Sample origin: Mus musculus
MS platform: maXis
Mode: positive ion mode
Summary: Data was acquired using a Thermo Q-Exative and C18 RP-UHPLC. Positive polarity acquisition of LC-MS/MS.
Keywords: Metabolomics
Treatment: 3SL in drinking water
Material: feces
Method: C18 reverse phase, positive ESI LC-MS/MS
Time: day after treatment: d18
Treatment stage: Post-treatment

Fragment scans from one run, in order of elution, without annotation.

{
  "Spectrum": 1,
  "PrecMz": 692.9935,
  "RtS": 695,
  "mz_values": [338.2244,345.7278,401.2729,431.7956,436.7214,461.3068,461.8121,475.6755,491.3686,504.0842,556.3879,562.4058,570.4071,678.7342,689.9676,690.8347,691.3312,692.9932],
  "intensity_values": [124,101,90,91,111,90,96,94,91,102,93,114,101,100,93,103,94,999]
}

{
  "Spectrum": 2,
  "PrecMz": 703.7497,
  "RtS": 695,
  "mz_values": [158.9693,166.0988,179.1246,286.8699,350.2113,350.9111,364.2599,389.2342,417.2751,451.6664,461.8206,525.3993,555.8815,600.9117,667.2047,692.9683,702.1851,703.7507],
  "intensity_values": [337,155,133,127,126,133,129,127,161,135,129,136,162,127,157,129,222,999]
}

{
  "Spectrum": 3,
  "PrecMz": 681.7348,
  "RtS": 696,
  "mz_values": [238.1676,325.8819,383.7422,392.2671,410.2702,411.9430,504.3419,512.3491,526.3463,552.7303,609.4198,642.9416,644.9601,660.2203,678.2160,678.4786,678.7401,681.7361],
  "intensity_values": [89,98,99,90,109,142,113,126,93,99,86,106,130,88,90,161,160,999]
}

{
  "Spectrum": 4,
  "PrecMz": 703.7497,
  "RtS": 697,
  "mz_values": [90.9854,117.0958,131.0704,209.1405,249.1649,291.2311,448.3270,454.3226,495.3593,506.3351,583.4584,667.2268,667.4939,670.4762,670.7182,699.7656,701.4834,703.7454],
  "intensity_values": [95,100,95,97,109,129,108,92,104,98,106,130,131,183,93,106,168,999]
}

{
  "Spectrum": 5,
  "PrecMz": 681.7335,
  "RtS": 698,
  "mz_values": [158.9705,165.1105,166.0903,273.1899,338.7276,343.2394,364.2430,367.2313,387.9274,459.9832,461.8313,497.3431,555.3775,583.4065,606.4248,666.9684,678.2268,681.7344],
  "intensity_values": [72,73,72,77,71,84,68,104,65,65,66,77,75,85,109,70,72,999]
}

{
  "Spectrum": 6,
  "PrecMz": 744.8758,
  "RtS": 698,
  "mz_values": [313.2160,351.2347,380.7639,389.2669,409.2859,467.3313,467.8259,725.5275,725.8597,726.1974,726.5289,738.5530,740.8656,741.2064,741.5471,741.8773,742.8702,744.8764],
  "intensity_values": [66,64,88,96,75,93,72,561,667,338,86,74,108,132,73,60,72,999]
}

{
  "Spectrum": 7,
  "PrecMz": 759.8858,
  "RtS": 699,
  "mz_values": [186.1288,206.1559,380.2714,389.2680,409.2878,409.7816,430.3114,438.3068,438.8082,460.3266,467.3281,496.8491,518.3531,605.9279,622.4479,726.0048,737.5353,759.8873],
  "intensity_values": [17,18,27,23,32,18,16,22,40,33,19,18,23,21,20,21,22,999]
}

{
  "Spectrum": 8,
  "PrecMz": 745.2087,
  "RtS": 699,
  "mz_values": [351.2348,409.2842,447.3158,448.3138,467.3231,496.8481,524.3607,525.8704,679.4839,703.7511,725.5255,725.8582,725.9318,726.1967,726.5496,737.5255,741.1951,745.2115],
  "intensity_values": [42,41,38,53,39,34,33,33,32,42,328,222,46,113,63,36,38,999]
}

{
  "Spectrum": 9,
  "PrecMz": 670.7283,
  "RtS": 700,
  "mz_values": [115.0799,333.1995,388.2482,396.7673,417.7887,432.2849,439.2867,468.3089,504.3447,584.4109,620.4242,634.9445,667.2360,667.4367,667.7330,667.9720,668.4361,670.7248],
  "intensity_values": [127,79,100,78,79,101,102,85,115,84,79,84,116,166,124,122,117,999]
}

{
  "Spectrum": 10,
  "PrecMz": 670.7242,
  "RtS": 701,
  "mz_values": [173.1030,350.7222,408.2731,445.2961,459.3153,467.3275,535.5141,548.3820,592.4332,620.4273,621.0042,636.4468,667.4352,667.5047,667.9680,668.1376,668.4419,670.7234],
  "intensity_values": [52,53,53,85,54,80,52,62,53,68,65,55,85,56,58,74,59,999]
}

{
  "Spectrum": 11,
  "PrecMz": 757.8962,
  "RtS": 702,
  "mz_values": [322.2196,373.2539,402.2759,409.2842,431.2905,433.2906,447.3143,460.3206,467.8307,489.3439,489.8472,491.3388,496.3463,505.3564,518.3663,576.4127,679.4854,755.2129],
  "intensity_values": [486,457,634,613,539,531,529,957,542,999,502,465,470,407,439,473,600,592]
}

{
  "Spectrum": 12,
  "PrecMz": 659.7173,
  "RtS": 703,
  "mz_values": [172.1133,221.0441,342.9219,357.2494,388.2595,425.2024,432.2885,441.2169,460.3294,557.3694,569.3942,591.4230,620.6976,623.4297,656.2042,656.2488,656.7141,659.7173],
  "intensity_values": [207,196,201,196,188,215,320,193,226,220,180,282,199,193,218,199,352,999]
}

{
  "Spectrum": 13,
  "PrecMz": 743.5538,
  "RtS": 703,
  "mz_values": [175.1382,186.1297,215.1523,244.1760,343.2422,389.2693,438.3061,438.8079,447.3128,467.3235,496.3524,496.8564,505.3559,554.3896,737.5382,740.5328,740.8674,741.2070],
  "intensity_values": [705,528,463,490,495,653,855,534,465,721,814,503,601,596,485,999,724,512]
}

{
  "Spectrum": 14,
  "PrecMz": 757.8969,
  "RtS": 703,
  "mz_values": [157.1097,313.2094,375.2518,390.2745,409.7919,433.2894,438.3031,447.3072,460.3174,467.3363,467.8262,518.3599,518.8640,525.8780,547.3864,621.4543,737.5299,755.2006],
  "intensity_values": [426,458,436,423,493,477,751,468,627,869,519,999,449,484,694,426,709,601]
}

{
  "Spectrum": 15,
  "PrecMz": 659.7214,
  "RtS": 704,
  "mz_values": [115.0789,158.9729,359.2379,381.2722,410.7847,446.8101,461.3016,467.3332,475.3362,482.3083,489.8328,512.8501,562.4273,614.4443,654.6676,656.0806,657.7996,659.7250],
  "intensity_values": [425,392,488,354,354,349,378,483,358,382,354,344,358,358,344,387,550,999]
}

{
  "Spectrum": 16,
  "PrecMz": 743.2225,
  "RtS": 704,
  "mz_values": [175.1394,351.2427,380.2635,389.2668,409.2823,409.7858,438.3065,467.3304,496.3547,525.3773,563.3999,679.4885,737.5360,740.2060,740.2842,740.5316,740.7513,741.0273],
  "intensity_values": [383,521,578,614,766,612,999,926,610,558,564,420,445,414,514,774,387,454]
}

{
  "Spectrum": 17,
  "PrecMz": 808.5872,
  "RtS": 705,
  "mz_values": [327.8723,381.7576,446.3102,490.3532,496.3526,563.4055,656.9790,734.2726,744.8817,745.2252,748.6884,759.5535,759.8863,760.2205,760.5535,760.8981,789.8961,808.5852],
  "intensity_values": [73,70,70,75,89,72,98,70,125,72,70,152,297,542,260,169,70,999]
}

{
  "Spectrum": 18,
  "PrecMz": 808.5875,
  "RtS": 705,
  "mz_values": [347.2289,371.2466,446.3030,466.8269,467.3354,511.3585,533.3882,572.2201,591.9202,598.4252,741.5476,745.8794,759.5479,759.8848,760.2166,760.5493,760.8851,808.5881],
  "intensity_values": [48,55,40,39,57,52,44,44,39,47,46,62,126,208,195,135,119,999]
}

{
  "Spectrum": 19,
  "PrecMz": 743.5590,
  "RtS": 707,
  "mz_values": [117.0970,186.1281,380.2672,381.2642,409.2834,409.7882,438.3056,467.3321,467.8302,496.8551,505.3557,525.3694,554.3945,621.4506,679.4866,737.5358,740.2785,740.5300],
  "intensity_values": [499,513,472,470,835,633,999,647,759,519,531,700,489,687,697,535,665,539]
}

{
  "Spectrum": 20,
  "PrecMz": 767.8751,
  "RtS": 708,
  "mz_values": [223.8169,662.4482,697.8882,725.5226,725.8710,726.1866,743.2592,744.8743,745.2129,745.5479,745.8741,746.2064,746.3085,751.7764,764.2282,764.5607,765.8962,766.2163],
  "intensity_values": [84,92,89,114,102,106,94,883,999,702,454,142,91,83,102,197,100,87]
}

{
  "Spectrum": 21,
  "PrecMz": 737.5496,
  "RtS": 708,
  "mz_values": [117.0954,313.2114,380.2650,380.7644,389.2660,409.2820,409.7870,438.3118,447.3120,466.3221,467.3282,467.8327,468.3468,496.3554,496.8516,563.4007,612.9417,737.5422],
  "intensity_values": [448,318,428,364,318,999,271,261,276,290,533,615,258,443,448,284,255,250]
}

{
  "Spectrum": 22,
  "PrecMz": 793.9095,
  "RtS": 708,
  "mz_values": [87.0540,175.1419,207.1537,230.1817,410.2936,447.2988,467.3362,737.3794,744.8785,744.9891,745.2074,745.4287,745.5440,745.8747,746.5595,774.5660,775.2317,793.9122],
  "intensity_values": [78,72,68,70,71,74,105,72,378,78,579,69,624,536,160,71,76,999]
}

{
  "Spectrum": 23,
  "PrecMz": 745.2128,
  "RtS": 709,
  "mz_values": [313.2126,351.2426,380.2595,389.2696,409.2847,438.3088,438.8074,447.3130,467.3275,467.8349,496.3528,496.8573,525.3691,526.3781,554.3947,679.4919,737.5317,745.2119],
  "intensity_values": [12,11,13,19,17,26,16,13,21,14,16,15,23,11,12,12,14,999]
}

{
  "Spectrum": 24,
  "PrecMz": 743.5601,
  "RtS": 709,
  "mz_values": [117.0953,273.1949,380.2634,389.2663,409.2852,409.7869,438.3069,438.8094,447.3127,467.3286,496.3488,496.8492,525.3739,525.8743,554.3984,563.4004,679.4901,737.5372],
  "intensity_values": [615,613,657,999,584,801,838,968,929,654,766,726,671,557,570,520,735,939]
}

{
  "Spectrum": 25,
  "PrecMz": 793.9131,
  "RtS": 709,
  "mz_values": [273.2013,313.2094,337.7245,453.3119,482.3350,518.3625,568.3937,689.7772,744.8792,745.2130,745.5450,745.8747,746.0805,746.2084,746.5449,767.5392,774.8963,793.9097],
  "intensity_values": [66,46,60,88,60,59,52,48,187,476,354,169,52,129,69,55,58,999]
}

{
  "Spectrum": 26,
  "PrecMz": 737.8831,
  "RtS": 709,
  "mz_values": [117.0971,342.7359,351.2343,380.2649,380.7663,389.2695,409.2842,438.3044,438.8124,439.2990,447.3134,467.3304,496.3540,496.8549,525.3742,526.3801,554.8979,679.4918],
  "intensity_values": [380,428,530,802,503,677,585,999,327,380,530,732,647,498,889,338,348,329]
}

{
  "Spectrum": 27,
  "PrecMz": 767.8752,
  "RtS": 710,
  "mz_values": [273.6965,438.3041,712.1619,718.5634,731.8672,740.6494,744.8751,745.0073,745.2128,745.5441,745.8795,746.2110,764.2244,764.5573,764.8851,765.2181,765.2896,765.5610],
  "intensity_values": [53,47,48,49,49,51,769,50,999,865,412,299,87,71,61,66,52,63]
}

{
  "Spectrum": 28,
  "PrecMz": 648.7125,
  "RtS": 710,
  "mz_values": [123.9814,311.1410,347.2480,371.9754,408.2755,411.2183,432.2929,446.3114,446.7987,489.3520,493.3361,504.3513,518.3558,554.3947,643.9402,645.1917,645.7012,648.7106],
  "intensity_values": [110,150,115,154,117,112,140,115,168,112,118,115,185,115,145,112,137,999]
}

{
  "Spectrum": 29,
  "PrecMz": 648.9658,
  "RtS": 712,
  "mz_values": [90.9873,162.0597,175.0475,273.2202,279.0310,339.2299,366.2425,402.7947,406.9389,417.2810,424.2829,431.3036,443.1690,446.3007,525.3526,540.8855,613.9236,648.9646],
  "intensity_values": [120,118,121,106,142,112,105,108,110,122,129,118,117,108,165,108,101,999]
}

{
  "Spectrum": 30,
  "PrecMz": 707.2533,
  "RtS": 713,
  "mz_values": [158.9693,243.1669,327.2378,371.2549,425.7803,439.9586,474.6587,482.3402,504.8467,534.3636,660.2205,670.7323,670.9937,693.7468,698.8878,703.7383,703.9882,707.2521],
  "intensity_values": [275,228,204,204,228,213,254,228,204,417,384,296,239,281,207,222,222,999]
}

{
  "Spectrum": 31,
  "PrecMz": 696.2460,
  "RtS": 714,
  "mz_values": [133.0944,144.0802,321.7066,335.7269,409.2740,417.2693,453.2884,498.0168,511.3566,616.4174,628.9333,658.2947,659.7186,659.9719,681.7504,692.4952,693.2369,696.2411],
  "intensity_values": [138,127,138,141,141,132,139,172,132,129,166,130,308,147,191,129,227,999]
}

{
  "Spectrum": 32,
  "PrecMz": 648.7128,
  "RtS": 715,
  "mz_values": [233.1283,240.1251,319.1890,343.2369,351.2366,373.2558,392.9274,409.7815,453.3129,475.6552,515.0737,525.8610,577.3873,643.9842,644.7451,644.8864,646.5080,648.7123],
  "intensity_values": [55,50,50,79,74,58,64,50,51,50,52,50,64,53,56,60,54,999]
}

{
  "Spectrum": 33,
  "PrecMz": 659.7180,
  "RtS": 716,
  "mz_values": [300.1882,309.1826,367.2401,371.7631,393.2545,395.2538,395.7896,416.9478,527.3665,537.3337,577.4053,583.4180,600.4549,612.4345,628.5333,653.4333,654.3667,659.7211],
  "intensity_values": [75,50,78,51,54,52,49,50,51,51,71,60,50,72,50,51,59,999]
}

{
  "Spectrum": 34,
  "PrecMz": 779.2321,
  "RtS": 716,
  "mz_values": [175.1389,313.2145,317.0553,438.7986,447.3111,518.3583,547.3880,707.7634,723.0079,737.5433,744.8765,759.5457,759.8607,760.2068,760.5448,772.8849,777.0374,779.2330],
  "intensity_values": [54,67,49,82,47,46,56,54,50,64,53,55,60,59,57,51,47,999]
}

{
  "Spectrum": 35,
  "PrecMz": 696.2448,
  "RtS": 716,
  "mz_values": [151.0905,226.9610,386.2645,446.8263,468.3210,484.3313,569.3880,570.3799,577.3828,606.4225,649.8636,657.4572,681.9896,691.7243,692.7427,693.2310,693.7963,696.2474],
  "intensity_values": [219,94,72,119,119,77,88,100,75,98,80,80,142,71,135,139,86,999]
}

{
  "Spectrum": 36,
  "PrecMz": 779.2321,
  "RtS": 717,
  "mz_values": [186.1298,224.1765,228.8259,315.2031,373.2353,410.3088,438.3012,438.8051,460.3201,467.8262,475.8329,491.3303,496.3416,725.8865,737.5204,759.8912,776.3152,779.2313],
  "intensity_values": [57,35,35,35,43,36,38,68,47,35,36,39,85,35,39,84,39,999]
}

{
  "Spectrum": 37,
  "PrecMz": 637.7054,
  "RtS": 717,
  "mz_values": [108.0939,158.9716,163.0009,175.1415,213.0169,299.1867,395.2835,421.2781,452.1749,496.8476,511.8504,555.3995,569.4084,570.0095,583.9196,633.9426,634.2229,637.7099],
  "intensity_values": [101,126,122,125,100,103,112,101,101,100,109,115,104,134,107,109,123,999]
}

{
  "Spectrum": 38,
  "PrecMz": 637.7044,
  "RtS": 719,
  "mz_values": [158.1025,158.9727,163.0036,184.9003,230.9931,333.0975,361.9125,388.7688,424.2208,467.3313,482.3316,496.8567,504.3619,510.8789,511.8500,547.8868,584.2073,637.7034],
  "intensity_values": [229,234,209,186,166,173,161,178,194,171,161,229,166,163,168,173,163,999]
}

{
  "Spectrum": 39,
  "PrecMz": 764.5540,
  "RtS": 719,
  "mz_values": [99.0840,117.0996,176.9852,351.2364,438.3026,467.3228,496.3559,525.3715,584.4092,737.5290,741.2097,744.4444,744.8687,745.2061,745.5428,746.6591,760.8739,764.5536],
  "intensity_values": [56,55,58,65,88,74,55,54,54,93,90,82,309,527,148,55,55,999]
}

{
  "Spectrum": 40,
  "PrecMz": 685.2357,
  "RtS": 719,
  "mz_values": [180.1118,299.7027,338.2367,343.2307,381.7490,410.2723,424.2943,432.3091,439.8064,475.8456,533.0377,540.6979,575.9002,592.4046,648.6996,670.9776,682.2276,685.2352],
  "intensity_values": [84,83,75,72,84,138,97,78,82,73,86,77,78,72,94,84,80,999]
}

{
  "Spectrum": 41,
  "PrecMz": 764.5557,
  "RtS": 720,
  "mz_values": [175.1379,244.1774,351.2405,409.7811,438.8053,447.3065,467.3278,468.3210,496.3547,524.3680,525.3643,583.4291,612.4354,744.8726,745.2040,745.5412,745.8725,764.5557],
  "intensity_values": [76,74,40,37,38,39,39,39,38,39,61,40,38,126,171,84,71,999]
}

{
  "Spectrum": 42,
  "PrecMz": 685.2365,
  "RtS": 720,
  "mz_values": [233.1877,347.2187,395.2712,397.2777,446.3019,518.8648,519.3615,524.8488,613.4269,620.4547,649.0372,649.2043,671.2453,678.6050,681.9799,682.2349,682.4926,685.2354],
  "intensity_values": [132,120,133,141,160,183,171,120,276,128,120,120,126,123,136,149,196,999]
}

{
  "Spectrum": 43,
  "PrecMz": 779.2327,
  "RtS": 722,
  "mz_values": [101.0627,233.1825,402.2864,409.2841,431.3032,433.2965,447.3198,460.3171,467.3216,489.3467,496.3390,525.3752,525.8766,539.3860,547.3815,554.3987,775.8234,779.2319],
  "intensity_values": [22,20,25,19,22,23,20,22,30,33,25,19,22,19,18,24,22,999]
}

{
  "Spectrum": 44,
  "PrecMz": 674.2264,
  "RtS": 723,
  "mz_values": [176.1445,244.1827,269.0866,329.2108,350.2261,388.2462,404.1529,439.7839,475.3279,493.6877,599.4392,627.4266,662.4949,670.9880,671.2241,671.4644,672.2579,674.2236],
  "intensity_values": [170,170,180,170,187,201,168,292,180,184,173,170,166,278,313,184,177,999]
}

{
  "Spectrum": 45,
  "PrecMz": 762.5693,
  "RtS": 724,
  "mz_values": [215.1480,273.1972,313.2054,371.2527,380.2578,389.2644,409.2813,438.3027,438.8051,447.3061,467.3219,467.8327,496.3479,554.8995,621.4365,737.5249,759.8801,760.2257],
  "intensity_values": [458,485,501,524,999,717,441,674,780,584,578,425,674,458,627,511,959,743]
}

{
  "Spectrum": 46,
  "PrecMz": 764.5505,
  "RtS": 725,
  "mz_values": [313.2095,351.2323,380.2598,409.2868,438.2995,439.3140,447.3068,467.3262,468.3208,496.3484,505.3434,525.3756,582.4030,621.4342,744.8750,745.1972,745.5403,764.5507],
  "intensity_values": [25,31,24,42,31,20,34,38,21,26,27,24,23,23,35,23,30,999]
}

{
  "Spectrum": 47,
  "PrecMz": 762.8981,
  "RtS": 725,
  "mz_values": [115.0815,351.2350,380.2527,409.2817,409.7794,438.3065,438.8043,467.3228,496.3441,505.3483,525.3621,554.3833,583.4127,622.4423,737.5287,738.5316,759.5379,759.8774],
  "intensity_values": [578,772,817,635,635,542,629,759,827,999,833,527,613,664,571,559,517,581]
}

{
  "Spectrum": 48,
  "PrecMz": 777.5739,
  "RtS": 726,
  "mz_values": [233.1790,373.2429,380.2601,401.2629,433.2919,460.3128,467.3306,467.8362,489.3406,496.3540,518.3701,621.4406,634.4471,723.5071,748.9637,758.7505,774.8775,775.8206],
  "intensity_values": [658,633,919,589,838,633,838,620,813,633,739,633,682,645,639,608,664,999]
}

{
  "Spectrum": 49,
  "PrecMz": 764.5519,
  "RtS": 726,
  "mz_values": [351.2369,371.2498,380.2569,409.2783,409.7773,438.3039,447.3078,467.3268,496.3484,496.8468,505.3548,525.8690,554.3782,583.4138,679.4802,680.4792,759.9058,764.5512],
  "intensity_values": [17,17,26,47,17,31,23,26,16,17,18,22,27,19,17,18,16,999]
}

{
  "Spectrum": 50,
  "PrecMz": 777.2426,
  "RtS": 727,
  "mz_values": [186.1280,373.2444,402.2667,409.2708,431.2906,433.2909,437.3005,439.3025,467.3263,554.8829,565.1591,696.7305,725.5240,732.7642,737.5108,759.9497,773.8893,774.8752],
  "intensity_values": [956,871,699,970,999,878,599,614,571,621,585,649,671,657,585,599,885,949]
}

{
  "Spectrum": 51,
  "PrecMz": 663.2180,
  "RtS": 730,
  "mz_values": [151.0865,215.1472,255.0654,313.2057,315.2005,396.9500,399.2625,401.9403,412.2689,445.9825,494.0180,524.3578,529.1349,565.0604,598.3910,648.9666,659.3238,663.2153],
  "intensity_values": [139,130,232,124,126,152,128,149,124,124,150,134,152,134,134,126,136,999]
}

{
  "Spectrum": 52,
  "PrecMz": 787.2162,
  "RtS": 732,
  "mz_values": [184.9907,231.0636,373.2598,722.0392,744.0212,744.8616,745.2410,758.6295,764.2143,764.5513,764.8826,765.2166,765.5532,765.8816,768.4680,783.8991,784.2223,785.2292],
  "intensity_values": [99,99,102,92,94,177,94,92,828,999,577,300,135,232,97,142,92,95]
}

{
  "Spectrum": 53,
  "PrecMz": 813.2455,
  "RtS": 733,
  "mz_values": [115.0810,402.2713,437.7876,540.3691,627.9359,655.9693,710.4946,741.3287,764.0500,764.2214,764.5589,764.8865,765.2193,765.5595,765.8831,766.2142,810.9551,813.2488],
  "intensity_values": [85,151,89,126,123,81,81,77,82,227,810,581,362,148,114,114,78,999]
}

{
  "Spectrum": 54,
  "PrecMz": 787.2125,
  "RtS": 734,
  "mz_values": [90.9881,226.9593,294.9628,673.9679,733.2479,744.0116,744.2901,754.5183,764.2180,764.5518,764.8868,765.0549,765.2197,765.5535,766.2221,783.9037,784.2250,784.9460],
  "intensity_values": [121,108,134,126,115,126,134,131,768,839,999,143,781,229,196,319,224,123]
}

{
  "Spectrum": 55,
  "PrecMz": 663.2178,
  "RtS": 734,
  "mz_values": [133.0977,186.1357,191.0698,244.1757,314.0158,364.7444,378.2624,424.2790,425.2881,438.2975,439.7968,460.3116,525.3713,540.2458,583.9102,641.5687,660.1342,663.2183],
  "intensity_values": [51,56,56,49,51,51,51,69,52,50,50,72,66,55,52,49,49,999]
}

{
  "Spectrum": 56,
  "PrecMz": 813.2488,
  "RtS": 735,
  "mz_values": [380.8147,409.2633,425.2790,467.3375,549.3824,674.2365,736.7136,764.2123,764.5483,764.8184,764.8850,765.2161,765.3256,765.5599,766.2003,807.6829,810.2443,813.2501],
  "intensity_values": [81,80,78,99,77,84,99,224,471,78,431,296,80,208,74,100,79,999]
}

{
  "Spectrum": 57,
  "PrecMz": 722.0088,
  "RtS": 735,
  "mz_values": [117.1009,311.1465,349.1877,388.2527,431.2898,460.3321,478.3692,488.9937,517.0679,533.8741,540.3613,570.3801,685.2235,686.8179,688.9869,707.2502,718.2471,721.9988],
  "intensity_values": [216,191,175,207,194,221,186,175,210,194,197,188,199,188,199,202,221,999]
}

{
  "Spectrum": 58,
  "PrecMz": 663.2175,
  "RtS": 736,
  "mz_values": [117.0923,147.1083,151.0879,158.9727,291.2462,302.9373,380.2601,460.3095,461.3082,467.3242,496.8492,533.8576,545.3895,584.4230,605.4208,627.4651,648.7997,663.2181],
  "intensity_values": [43,40,41,64,52,50,49,65,45,69,51,40,49,54,52,42,41,999]
}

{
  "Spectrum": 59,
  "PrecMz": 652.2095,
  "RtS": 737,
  "mz_values": [174.0447,263.9772,323.1991,351.7333,448.3265,449.9673,453.3078,475.3319,502.6899,518.3706,540.8760,583.4058,610.6696,620.4503,620.9407,641.4348,649.4534,652.2098],
  "intensity_values": [281,316,290,368,346,299,290,307,290,333,424,363,281,299,325,355,389,999]
}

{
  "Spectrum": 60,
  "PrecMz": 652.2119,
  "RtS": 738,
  "mz_values": [158.9724,182.9685,215.1531,316.1961,327.2323,381.2436,425.2830,460.3065,474.9882,504.3336,511.8566,533.3964,569.4023,583.9148,605.4242,605.9281,649.4717,652.2072],
  "intensity_values": [99,98,99,99,99,171,122,98,123,138,102,120,98,98,98,107,99,999]
}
